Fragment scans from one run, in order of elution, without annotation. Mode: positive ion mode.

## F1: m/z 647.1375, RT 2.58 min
-----
89.0608	25
100.9136	24
105.0676	30
123.0435	353
124.0496	23
134.9928	26
139.0394	1000
140.0446	70
148.0510	63
151.0387	94
153.0203	109
154.0247	26
163.0398	60
177.0549	178
178.0584	35
217.0417	26
273.0756	142
289.0718	34
357.0610	38
375.0690	23
629.1204	29
647.1329	28
-----

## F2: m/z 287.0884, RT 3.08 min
-----
64.9981	114
90.9806	111
172.1083	68
183.1336	97
245.0433	363
246.0399	48
252.1636	82
269.1437	65
287.0901	1000
-----

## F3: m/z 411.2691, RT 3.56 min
-----
73.0274	108
187.1188	66
267.1620	76
274.9408	64
277.9607	93
293.8614	81
323.1805	69
343.1162	74
411.2717	1000
-----

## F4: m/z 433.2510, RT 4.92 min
-----
59.0606	1000
60.0549	115
90.9767	89
98.9843	56
105.0497	80
130.0783	85
146.9368	91
149.0250	60
240.9658	68
249.1256	68
343.1751	245
358.1837	64
366.9051	58
375.1999	204
376.2054	62
-----

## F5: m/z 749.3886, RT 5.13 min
-----
212.0853	61
218.9219	31
277.2211	53
306.8994	28
339.0408	27
375.1992	1000
375.4477	50
376.1970	205
376.2432	49
377.2056	139
378.2072	54
399.1823	28
428.8314	30
449.9397	53
471.9409	38
535.7704	38
555.1270	66
559.9286	51
585.7484	46
-----

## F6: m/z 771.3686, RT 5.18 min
-----
90.9746	28
187.0389	34
225.0164	52
290.1002	72
314.9482	38
339.1519	31
355.7542	42
396.9982	58
397.1800	1000
397.2522	51
398.1830	350
398.9633	55
399.1744	34
399.2057	49
400.1837	50
415.1897	186
416.1901	38
417.1950	38
417.8589	46
424.7169	27
565.1000	26
771.3789	114
-----

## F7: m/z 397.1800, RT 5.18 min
-----
133.0831	45
135.0051	32
207.0461	31
254.9922	33
269.1980	30
305.1893	21
340.3184	30
380.1955	36
395.4834	25
397.1805	1000
-----

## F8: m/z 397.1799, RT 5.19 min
-----
128.9532	36
262.9232	36
293.2790	54
297.2516	42
312.9861	26
329.9106	23
397.1800	1000
-----

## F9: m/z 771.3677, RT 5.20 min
-----
120.9849	86
158.9586	72
178.0158	46
226.9494	94
329.9907	66
362.9352	86
397.1812	1000
397.3512	70
398.1867	189
398.2580	46
399.1765	138
416.1897	118
433.1234	48
501.7795	50
504.8086	75
551.1915	72
582.8210	75
651.4444	68
667.6649	68
771.3749	259
-----

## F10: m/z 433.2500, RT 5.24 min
-----
46.0356	145
59.0309	124
59.0603	1000
153.0916	80
164.9276	108
204.9223	84
208.9548	91
220.9371	70
261.9128	108
358.1980	63
359.1975	77
364.9052	66
375.2006	103
-----

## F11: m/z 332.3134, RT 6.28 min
-----
56.0490	141
58.0636	126
79.0544	141
88.0751	188
95.0474	78
98.9850	90
99.0634	60
99.1223	63
104.0677	53
116.9950	121
122.0822	85
171.1040	116
203.1098	106
207.0992	58
272.9813	90
284.2958	171
332.3140	1000
-----

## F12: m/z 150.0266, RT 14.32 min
-----
45.0327	43
51.0217	106
65.0377	343
74.0145	88
93.0329	198
95.0479	88
111.0433	112
121.0285	1000
121.0389	727
122.0318	116
-----

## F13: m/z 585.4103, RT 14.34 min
-----
59.0611	78
99.0427	78
133.0820	50
165.0922	101
214.0478	65
231.0928	58
312.0608	101
533.8920	93
548.6083	86
567.4742	50
585.4154	1000
-----

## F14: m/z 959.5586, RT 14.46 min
-----
91.0558	59
125.0596	62
135.1154	56
318.9096	35
365.1073	35
439.2157	32
519.3016	56
557.3688	51
587.3042	33
638.8652	44
654.8793	30
681.3456	114
682.3451	41
683.1956	35
683.3443	56
685.3423	32
901.5508	32
959.5720	1000
-----

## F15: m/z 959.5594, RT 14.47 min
-----
73.0264	70
232.9339	46
287.1977	46
344.8701	86
348.0979	53
428.9212	39
527.2009	39
547.2418	57
681.3466	193
682.3448	79
684.3672	51
959.5720	1000
-----

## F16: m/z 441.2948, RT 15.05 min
-----
59.0638	110
69.0698	83
95.0841	46
133.0896	36
171.0091	56
304.1234	46
315.1578	46
379.1727	70
441.2995	1000
-----

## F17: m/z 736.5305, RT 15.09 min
-----
45.0344	100
159.1197	127
188.0828	83
200.9539	83
226.9518	108
230.1247	88
323.1539	76
328.9783	61
394.8970	61
407.2798	76
408.1765	71
451.1913	78
475.3162	69
520.2811	66
533.2075	64
535.2062	74
574.4776	56
575.4783	49
588.8151	56
720.3933	49
736.5345	1000
-----

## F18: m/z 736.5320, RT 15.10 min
-----
80.9483	63
115.0574	77
177.1624	61
226.0676	49
232.0668	57
329.2464	51
329.9703	61
393.1486	61
430.3331	59
440.9211	47
452.1977	79
465.2147	51
482.3136	85
488.8849	49
515.9673	51
522.1550	47
538.9929	55
556.4600	83
598.8871	53
650.5471	65
736.5374	1000
-----

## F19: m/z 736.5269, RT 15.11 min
-----
159.0684	40
167.0867	27
195.0968	49
209.1124	43
246.1125	34
255.1820	51
277.1937	34
283.0608	50
358.8394	44
399.4073	38
482.3050	32
483.3062	32
492.2993	42
527.2123	26
557.4877	49
595.5729	40
600.8805	34
611.0760	31
688.6572	26
734.4285	33
736.5325	1000
-----

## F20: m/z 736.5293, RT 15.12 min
-----
59.0609	31
95.0848	33
133.0854	36
166.0933	20
203.0513	27
250.9510	24
309.1278	34
311.2850	22
393.1948	17
438.2056	19
475.0457	26
510.3059	24
512.3121	31
534.8643	16
556.5360	14
574.4920	15
699.5678	20
719.5457	26
736.5363	1000
-----

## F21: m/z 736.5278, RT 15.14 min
-----
59.0611	22
148.0702	19
158.9654	21
195.0776	19
203.0527	28
224.0929	21
228.9871	29
320.2544	36
357.1251	20
384.9688	21
433.0688	18
446.1569	15
460.8474	21
493.2902	13
510.2974	11
511.3016	19
556.4721	12
560.4288	14
574.4755	38
721.6312	17
734.3270	29
736.5315	1000
-----

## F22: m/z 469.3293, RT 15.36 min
-----
57.0701	80
81.0664	87
82.0735	96
99.0447	96
115.0366	87
124.0754	119
125.0577	117
133.0815	108
177.1110	92
208.0911	78
239.2406	48
265.1650	53
283.1999	69
329.1756	85
330.1740	73
451.3674	96
452.3657	62
453.3788	64
467.3127	64
469.3313	1000
-----

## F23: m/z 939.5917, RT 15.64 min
-----
81.0328	37
109.0281	43
218.1204	30
241.2374	17
289.0908	27
314.2700	35
315.2718	16
335.2529	29
497.3063	15
593.5038	21
659.3563	67
660.3661	25
683.3652	145
684.3630	40
696.5853	37
777.5670	32
778.5505	17
939.6050	1000
-----

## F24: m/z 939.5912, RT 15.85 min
-----
301.2167	605
338.2766	605
347.0942	434
365.1062	342
469.3269	263
524.4883	303
529.4391	316
577.4965	316
621.4971	382
659.3685	592
683.3674	1000
684.3755	289
745.4725	316
746.4728	382
777.5476	487
804.5580	592
806.5701	276
813.5237	500
-----

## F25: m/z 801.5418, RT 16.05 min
-----
81.0686	83
86.1008	108
97.0261	91
111.1131	78
141.0304	85
146.9828	302
147.1217	85
163.1516	82
185.0430	63
337.2721	82
395.3133	59
411.1750	65
521.3086	479
522.3068	115
523.3120	134
540.5177	59
621.4919	113
745.4714	76
745.5369	91
796.5503	78
799.5232	70
801.5507	1000
-----

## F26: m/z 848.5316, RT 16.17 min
-----
86.0973	73
137.0998	75
146.8567	99
146.9816	1000
175.1463	101
179.1414	73
366.2260	63
382.9013	69
442.2333	65
465.2329	81
485.3620	59
575.4991	121
576.5045	93
583.1331	69
597.4859	438
598.4912	341
721.4753	194
722.4764	150
780.5555	232
781.5653	129
782.5765	99
848.5395	358
-----

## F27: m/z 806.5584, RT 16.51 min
-----
57.0171	105
86.0958	238
90.9759	93
99.0876	97
146.9811	1000
153.1316	97
164.9885	110
184.0728	76
451.2515	76
468.2777	59
565.3506	44
601.4376	82
601.5212	260
602.5294	108
602.5601	110
623.5031	380
624.5097	135
625.5206	59
685.6329	44
747.4982	108
748.4994	65
804.6041	61
-----

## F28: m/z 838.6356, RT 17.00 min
-----
60.0629	59
86.0949	105
207.0266	37
264.9224	52
369.1610	51
412.8191	42
430.9142	59
435.2035	45
478.7300	63
486.9910	47
636.8923	54
654.2856	52
676.5726	54
681.5233	63
783.5782	51
800.0826	42
822.1674	47
838.6419	1000
-----

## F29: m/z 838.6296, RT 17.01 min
-----
226.9534	31
330.1588	37
428.3034	38
580.1558	22
658.5693	28
718.5934	30
721.0437	34
817.2872	34
836.4937	34
838.6374	1000
-----

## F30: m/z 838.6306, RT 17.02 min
-----
146.9778	25
149.1277	31
190.9243	23
219.1080	31
261.2171	21
293.1963	21
348.8731	16
374.8627	25
438.9484	21
540.8696	17
666.1495	21
676.6001	21
782.5717	21
818.6257	17
838.6405	1000
-----

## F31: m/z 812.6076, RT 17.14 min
-----
59.0604	29
86.0961	18
95.0830	23
137.0970	23
177.0876	30
184.0732	1000
185.0750	134
214.9657	21
226.9452	21
228.2021	30
232.9365	17
459.1006	19
473.3583	19
550.3860	19
594.4435	26
628.5293	24
629.5565	28
637.2545	26
637.5947	18
742.5726	21
810.5841	28
812.6138	117
-----

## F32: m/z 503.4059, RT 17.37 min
-----
57.0711	62
69.0443	62
97.0640	51
104.9942	109
109.0643	48
117.0327	44
119.0383	48
145.0280	169
149.0598	50
170.9648	47
177.0544	1000
177.1410	66
178.0559	89
183.9971	42
189.1625	54
195.0645	683
195.0891	64
196.0654	107
197.0648	50
221.0824	47
240.9684	61
352.8904	44
-----

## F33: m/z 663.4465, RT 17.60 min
-----
116.0502	91
133.0877	184
139.1101	104
156.0764	94
212.0330	104
252.0547	83
328.0825	127
348.1242	94
383.1390	382
390.9544	94
400.9681	96
439.2059	475
439.2451	148
441.2088	81
495.2658	1000
495.3186	99
496.2695	314
551.3253	309
552.3359	117
607.3948	358
608.3934	166
663.4550	530
-----

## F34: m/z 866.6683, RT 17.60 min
-----
226.9506	46
253.0567	83
283.0908	49
339.1146	39
459.0717	51
511.8015	54
592.5121	34
774.0096	34
866.6635	1000
-----

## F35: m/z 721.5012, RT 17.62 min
-----
59.0614	1000
80.9459	32
90.9746	103
121.1028	85
161.1435	59
189.2043	106
209.1064	56
209.1481	47
311.2356	56
311.9313	58
439.2010	40
469.2222	35
496.2747	58
597.8956	64
664.4597	45
719.2731	34
-----

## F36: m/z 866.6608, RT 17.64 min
-----
95.0835	31
146.9846	46
158.9665	60
226.9502	48
302.9364	73
305.2401	36
338.8253	56
389.0345	30
398.8952	37
407.9014	44
527.3015	56
598.1115	47
684.7652	46
728.8465	31
864.8702	30
866.6730	1000
-----

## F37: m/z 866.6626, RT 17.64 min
-----
90.9764	68
354.0987	70
412.9065	41
458.7392	41
459.8016	38
496.0120	64
537.9703	53
582.4213	30
594.9227	47
671.2986	35
702.3571	58
718.1409	48
866.6713	1000
-----

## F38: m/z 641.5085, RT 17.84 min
-----
59.0598	93
69.0695	42
85.0995	69
97.1023	99
157.0984	65
180.9589	69
193.0832	85
216.9319	67
226.9545	83
239.1464	71
265.9010	123
330.8108	57
338.2769	73
360.2663	61
395.1100	65
440.8762	61
526.9276	75
550.3364	67
641.5116	1000
-----

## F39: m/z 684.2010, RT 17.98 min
-----
59.0847	246
73.0465	372
91.0569	341
147.0642	508
149.0466	181
167.0558	283
207.0319	457
221.0857	488
224.0652	198
239.0917	276
281.0493	362
286.0089	218
299.0581	208
341.0183	532
342.0136	440
355.0701	577
359.0259	556
360.0250	393
429.0899	607
430.0872	208
618.9948	212
684.2033	1000
-----

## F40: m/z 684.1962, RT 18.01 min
-----
73.0467	583
91.0589	275
147.0652	821
149.0457	639
167.0565	222
207.0340	341
221.0844	596
222.0856	313
223.0613	202
266.9977	364
281.0499	293
282.0551	232
285.0127	268
295.1041	275
299.0637	245
341.0162	778
355.0686	667
356.0739	192
359.0275	619
429.0843	672
430.0893	354
684.2014	1000
-----

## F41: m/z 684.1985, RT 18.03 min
-----
73.0478	737
147.0648	932
149.0439	392
167.0545	293
207.0325	627
221.0845	671
225.0396	534
239.0981	406
266.9966	337
281.0476	540
285.0064	277
300.0679	249
326.9761	203
341.0183	1000
355.0681	501
356.0683	334
359.0249	427
360.0251	263
400.9859	362
429.0859	745
474.9993	274
684.2073	808
-----

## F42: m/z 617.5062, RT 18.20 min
-----
57.0347	70
69.0701	40
73.0272	128
82.9455	46
86.0968	38
89.0586	60
107.0849	63
123.1153	55
160.0042	63
163.1532	49
167.1043	67
220.1037	61
222.1260	81
262.9172	46
313.2802	41
411.2190	57
472.7292	34
480.9152	41
483.0276	41
515.4323	46
615.3954	35
617.5121	1000
-----

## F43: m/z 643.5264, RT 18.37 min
-----
60.0637	102
100.1127	159
123.0796	110
227.2000	99
230.9884	60
240.9717	65
274.9287	68
303.9624	73
318.2959	99
328.8178	52
410.1874	68
416.2558	73
428.1962	57
438.9131	125
470.3326	94
509.7327	73
526.4543	52
627.5954	81
641.6340	107
643.5276	1000
-----

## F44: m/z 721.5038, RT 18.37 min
-----
59.0602	1000
151.0752	86
220.9389	58
226.9506	178
365.2316	42
448.9210	92
457.3632	44
462.8586	65
495.2704	61
498.9650	115
526.7979	63
718.4036	69
-----

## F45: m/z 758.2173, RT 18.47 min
-----
73.0457	595
147.0647	310
149.0438	638
207.0316	590
221.0850	399
225.0414	286
239.0950	275
281.0482	1000
282.0512	169
283.0535	167
299.0597	484
326.9624	217
341.0172	344
342.0216	283
344.9754	167
355.7111	177
359.0273	182
415.0314	201
416.0439	161
429.0853	267
503.1096	516
758.2207	524
-----

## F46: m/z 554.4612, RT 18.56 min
-----
46.0490	161
74.0970	75
83.0872	97
95.0843	81
123.1063	86
133.0964	104
157.1331	77
175.0966	52
185.0957	77
206.9897	75
213.2194	70
221.1111	70
247.0484	77
257.2238	66
294.9513	59
419.0169	77
422.3690	52
478.7280	59
479.4342	61
519.3999	86
552.4533	59
554.4620	1000
-----

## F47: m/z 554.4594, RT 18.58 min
-----
59.0693	127
62.9813	55
64.9766	62
85.0456	111
90.9753	78
108.0538	58
155.0808	79
195.1378	71
215.1421	53
280.2214	60
327.2035	51
426.5024	53
438.9470	41
459.4018	65
552.3473	67
554.4626	1000
-----

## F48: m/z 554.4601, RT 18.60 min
-----
86.0936	17
90.9761	37
97.0658	40
127.0751	37
128.9527	25
133.0852	20
207.1756	31
216.9198	23
226.9502	20
233.9353	31
235.1432	26
240.9621	32
295.8556	31
335.0388	24
359.0580	38
418.8607	29
418.9001	24
422.3672	21
433.2080	21
484.9506	31
510.1469	17
554.4635	1000
-----

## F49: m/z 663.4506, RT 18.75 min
-----
57.0707	89
90.9750	97
95.0896	65
147.1195	125
251.0488	87
257.0816	73
307.1086	123
327.0753	89
358.8526	73
366.7952	87
383.1438	224
385.1445	69
400.8356	63
439.2016	804
440.2065	388
495.2621	1000
495.3238	95
496.2747	376
500.7904	119
551.3235	206
552.3332	214
607.3965	289
-----

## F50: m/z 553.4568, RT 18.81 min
-----
59.0599	103
71.0888	114
84.0814	58
146.1042	56
147.0990	61
148.0785	99
209.0327	63
216.9207	101
283.2457	58
353.3439	70
402.8118	87
415.1511	92
421.9282	58
517.2813	114
551.5188	67
553.4565	1000
-----

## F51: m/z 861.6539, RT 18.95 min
-----
111.1166	76
137.1300	70
191.1752	48
223.1304	87
230.9405	64
245.2262	62
263.2372	54
287.1903	58
367.3340	103
389.1268	76
422.8745	54
465.2797	83
466.2949	48
516.8852	46
619.2177	58
631.4856	72
861.6642	1000
-----

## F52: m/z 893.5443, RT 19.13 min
-----
463.3461	26
476.8921	35
523.2086	34
538.2244	36
538.5685	22
538.9009	30
539.2426	1000
540.0705	32
540.2423	422
541.2408	81
541.2983	33
542.2249	41
554.2298	22
570.2568	52
595.1916	24
614.2534	32
615.2632	75
616.2535	69
683.3426	31
749.6586	23
891.5717	23
891.7372	29
-----

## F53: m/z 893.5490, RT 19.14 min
-----
149.1307	27
538.2324	24
538.4767	27
539.1483	48
539.2416	1000
539.3010	37
540.2454	398
541.2446	77
542.2224	31
543.2317	20
555.2363	76
570.2411	23
571.2678	22
583.2411	83
584.2393	39
614.2500	32
615.2580	161
616.2610	38
617.2691	21
687.8699	24
861.5196	22
893.5604	136
-----

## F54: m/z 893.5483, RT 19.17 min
-----
59.0638	23
159.1559	16
281.1382	14
446.4323	18
528.1992	14
537.2260	19
538.2294	35
538.6263	18
539.2426	1000
539.3698	14
540.2449	397
541.2446	58
542.2293	19
570.2526	14
583.2310	23
585.2411	15
614.2519	48
615.2563	82
615.3118	14
616.2606	54
617.2620	23
810.5942	14
-----

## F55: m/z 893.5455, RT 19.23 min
-----
59.0597	16
149.0968	19
344.1144	14
520.2260	18
538.2299	15
539.2408	1000
540.2449	385
541.2460	86
542.2182	19
543.2252	14
543.4490	14
555.2317	14
556.2371	13
570.2600	17
583.2297	24
584.2433	14
599.2277	28
614.2515	19
615.2603	179
616.2594	58
617.2629	17
893.5571	110
-----

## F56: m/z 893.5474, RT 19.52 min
-----
59.0589	45
80.9462	30
95.0519	34
133.0879	27
165.0535	31
225.0451	32
227.2035	32
482.1519	27
539.1590	28
539.2401	1000
539.3122	31
540.2461	285
541.2472	52
555.2398	61
572.2587	27
583.2264	95
584.2546	30
614.2403	28
615.2626	163
616.2568	58
826.7631	26
893.5596	197
-----

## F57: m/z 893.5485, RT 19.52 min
-----
99.0435	45
200.9637	56
203.1085	38
226.9530	69
309.1339	44
376.9359	47
377.1956	38
453.1647	43
480.8993	47
539.2438	1000
539.3348	56
540.2439	236
541.2488	109
571.2545	49
583.2095	44
583.2408	60
584.2360	51
615.2609	483
616.2600	44
766.9811	45
786.2366	44
893.5584	216
-----

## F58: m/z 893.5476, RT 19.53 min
-----
183.0138	29
316.9952	27
331.1100	32
451.1384	34
483.2509	31
538.2209	31
539.2414	1000
539.3043	32
540.2432	392
540.3350	38
541.2537	65
543.2311	57
555.3126	53
571.2760	27
600.2404	33
614.2511	35
615.2577	183
616.1782	28
616.2635	102
761.8380	28
795.9017	27
893.5584	151
-----

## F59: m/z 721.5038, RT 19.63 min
-----
59.0608	1000
141.0915	66
216.1061	53
226.9456	160
227.2039	132
255.0046	60
283.0816	51
342.0628	128
347.3010	85
354.0600	53
369.0317	51
397.2762	107
398.2802	104
420.8842	83
493.9019	77
495.2798	60
588.2876	53
594.9985	66
638.6782	100
661.2574	60
691.4608	70
719.5084	58
-----

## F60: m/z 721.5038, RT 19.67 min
-----
59.0605	1000
82.9450	61
106.9512	77
240.9678	99
268.9353	44
382.9178	69
468.0510	42
551.3304	113
622.8880	44
624.1714	53
663.4499	46
-----

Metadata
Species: Nepenthes x ventrata
Mass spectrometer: Bruker Daltonics maXis series
Preparation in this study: Tissue powder extracted with MeOH:ammonium acetate buffer (polar) or MTBE:MeOH:water (lipid); UPLC-ESI-qTOF (Bruker maXis), positive mode, data-dependent MS/MS; polar extracts injected concentrated and 1:10 diluted.
Sample: treatment: fed Drosophila melanogaster; time: 72 h; extract: non-polar (MTBE); material: pitcher tissue; method: diluted 1:10 injection, positive mode
Study: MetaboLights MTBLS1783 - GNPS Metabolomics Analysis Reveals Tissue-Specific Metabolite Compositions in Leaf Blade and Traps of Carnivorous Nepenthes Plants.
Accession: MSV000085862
